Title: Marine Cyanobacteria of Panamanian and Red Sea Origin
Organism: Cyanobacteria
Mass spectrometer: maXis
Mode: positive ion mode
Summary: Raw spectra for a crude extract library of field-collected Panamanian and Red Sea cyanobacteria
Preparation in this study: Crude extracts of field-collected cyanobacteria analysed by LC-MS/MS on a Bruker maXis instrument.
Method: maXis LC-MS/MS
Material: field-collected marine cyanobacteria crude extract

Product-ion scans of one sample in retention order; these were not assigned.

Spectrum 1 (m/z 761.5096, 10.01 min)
Major: 761.5006. Moderate: 184.0738. Minor: 186.1613; 350.1960; 413.2646; 418.2832; 435.2117; 452.1885; 504.3332; 758.5407.

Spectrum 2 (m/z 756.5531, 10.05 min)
Major: 185.1533; 756.5441. Moderate: 184.0733; 186.1579. Minor: 245.8923; 370.3148; 383.0909; 421.3468; 526.3071; 753.2670.

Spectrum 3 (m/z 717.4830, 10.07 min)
Major: 717.4769. Minor: 184.0769; 337.0914; 337.1389; 547.3705; 713.4514; 714.3338; 715.1648; 715.3883; 715.4646.

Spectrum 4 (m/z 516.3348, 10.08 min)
Major: 516.3284. Moderate: 395.2768. Minor: 175.1109; 192.1361; 202.1201; 211.0585; 396.2851; 404.2001; 437.3249; 438.3226.

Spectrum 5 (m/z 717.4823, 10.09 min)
Major: 717.4764. Minor: 119.0877; 121.1015; 185.1518; 230.1149; 353.1937; 376.2860; 489.2655; 713.3871; 715.4296.

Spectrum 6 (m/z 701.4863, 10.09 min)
Major: 701.4814. Minor: 159.0790; 184.0748; 187.1135; 239.1346; 239.1777; 387.2516; 698.3315; 699.3453; 699.4421.

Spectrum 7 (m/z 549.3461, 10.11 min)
Major: 549.3413. Moderate: 547.3537. Minor: 109.1035; 133.0990; 169.0871; 179.0721; 225.0729; 258.1494; 276.1586; 377.1932.

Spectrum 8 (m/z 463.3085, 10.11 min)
Major: 463.3016. Minor: 145.0928; 157.1022; 187.1488; 343.2277; 346.3162; 385.2756; 406.2529; 427.3509; 445.3693.

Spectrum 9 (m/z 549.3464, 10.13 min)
Major: 549.3407. Minor: 161.0592; 179.0694; 190.1257; 217.1229; 377.1931; 437.2148; 489.3226; 546.3696; 547.3694.

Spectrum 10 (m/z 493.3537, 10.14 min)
Major: 493.3500. Moderate: 248.1302; 266.1363; 322.1996; 491.3285. Minor: 149.0205; 161.1325; 202.1255; 263.2397; 317.2104.

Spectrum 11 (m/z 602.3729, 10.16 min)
Major: 602.3663. Minor: 228.1377; 246.1479; 274.1444; 292.1530; 310.1639; 430.2096; 430.2912; 490.2304; 542.3474.

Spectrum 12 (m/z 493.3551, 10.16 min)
Major: 493.3496. Moderate: 202.1213; 248.1276; 249.1297; 266.1403; 322.1969. Minor: 174.1257; 220.1362; 245.2244; 317.2108.
